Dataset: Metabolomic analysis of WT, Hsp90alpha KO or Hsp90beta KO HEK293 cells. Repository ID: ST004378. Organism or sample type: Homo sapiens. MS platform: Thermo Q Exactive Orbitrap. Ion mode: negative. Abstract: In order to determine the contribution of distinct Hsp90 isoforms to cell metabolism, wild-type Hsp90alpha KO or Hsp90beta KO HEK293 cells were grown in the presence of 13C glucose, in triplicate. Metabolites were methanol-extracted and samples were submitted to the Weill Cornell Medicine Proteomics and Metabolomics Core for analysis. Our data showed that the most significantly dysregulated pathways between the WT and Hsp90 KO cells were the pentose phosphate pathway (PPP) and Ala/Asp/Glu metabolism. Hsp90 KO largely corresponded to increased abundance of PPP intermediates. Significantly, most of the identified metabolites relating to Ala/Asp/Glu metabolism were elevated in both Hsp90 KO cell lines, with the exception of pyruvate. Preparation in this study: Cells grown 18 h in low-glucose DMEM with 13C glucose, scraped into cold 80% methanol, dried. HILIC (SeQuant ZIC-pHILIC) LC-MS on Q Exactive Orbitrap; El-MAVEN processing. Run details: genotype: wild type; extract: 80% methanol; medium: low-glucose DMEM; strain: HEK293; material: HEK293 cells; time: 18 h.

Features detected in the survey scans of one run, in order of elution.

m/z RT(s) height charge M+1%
536.069 796 8.0e4 - -
252.993 796 7.9e4 - -
606.979 796 7.5e4 - -
253.996 796 6.0e4 - -
641.918 796 5.6e4 - -
172.098 796 4.4e4 - -
291.005 796 4.1e4 - -
316.026 796 3.8e4 - -
314.055 796 3.5e4 - -
587.982 797 3.5e5 1 31
301.475 797 1.6e5 - -
506.027 797 8.3e4 - -
264.981 797 8.2e4 - -
296.495 797 7.3e4 - -
506.019 797 6.6e4 - -
126.500 797 5.8e4 - -
253.983 797 5.3e4 - -
306.753 797 5.2e4 - -
266.983 797 4.9e4 - -
74.219 797 3.6e4 - -
532.987 797 3.2e4 - -
627.959 797 3.0e4 - -
293.987 798 1.7e5 - -
516.973 798 7.2e4 - -
265.482 798 5.2e4 - -
739.899 798 4.8e4 - -
669.050 798 4.4e4 - -
349.054 798 3.9e4 - -
225.985 798 3.6e4 - -
89.007 798 3.0e4 - -
625.955 799 3.1e5 - -
527.971 799 1.6e5 - -
156.912 799 1.0e5 - -
168.067 799 4.1e4 - -
165.019 801 5.8e4 - -
269.249 801 3.5e4 - -
116.940 801 3.4e4 - -
335.077 802 5.0e4 - -
85.004 802 4.2e4 - -
227.087 802 2.9e4 - -
601.962 803 3.4e4 - -
112.529 803 3.0e4 - -
140.072 803 3.0e4 - -
183.066 803 3.0e4 - -
488.112 803 3.0e4 - -
154.034 803 2.8e4 - -
116.035 804 3.5e5 - -
503.982 804 3.0e5 1 47
915.026 804 5.2e4 - -
182.046 804 5.1e4 - -
403.023 804 4.7e4 - -
505.935 804 4.3e4 - -
408.040 804 4.1e4 - -
169.098 804 3.6e4 - -
128.040 804 3.4e4 - -
313.995 806 4.8e4 - -
119.039 806 4.6e4 - -
600.958 806 4.6e4 - -
373.577 806 3.3e4 - -
369.180 806 2.8e4 - -
742.079 807 1.6e5 1 25
275.089 807 1.3e5 - -
598.952 807 1.3e5 - -
522.954 807 6.7e4 - -
812.028 807 3.8e4 - -
101.376 807 2.9e4 - -
502.979 808 3.2e5 - -
620.936 808 1.1e5 - -
78.957 808 6.7e4 - -
424.977 808 5.1e4 - -
524.961 808 3.3e4 - -
170.082 808 3.0e4 - -
840.064 809 4.8e4 - -
622.943 809 3.5e4 - -
429.994 809 3.5e4 - -
189.031 809 3.4e4 - -
292.868 811 1.4e5 - -
157.025 811 6.3e4 - -
321.055 811 6.2e4 - -
95.976 811 5.2e4 - -
643.123 811 4.6e4 - -
194.891 811 4.4e4 - -
96.960 811 3.9e4 - -
192.067 811 2.8e4 - -
194.943 812 6.3e4 - -
150.056 812 5.6e4 - -
158.010 812 3.3e4 - -
340.072 812 3.2e4 - -
370.990 813 1.5e5 - -
254.913 813 8.4e4 - -
98.967 813 7.6e4 - -
178.047 813 6.8e4 - -
294.995 813 3.7e4 - -
308.058 813 3.2e4 - -
436.044 814 6.4e4 - -
532.841 814 5.1e4 - -
272.020 814 4.6e4 - -
340.062 814 4.2e4 - -
94.981 814 3.8e4 - -
88.012 814 3.0e4 - -
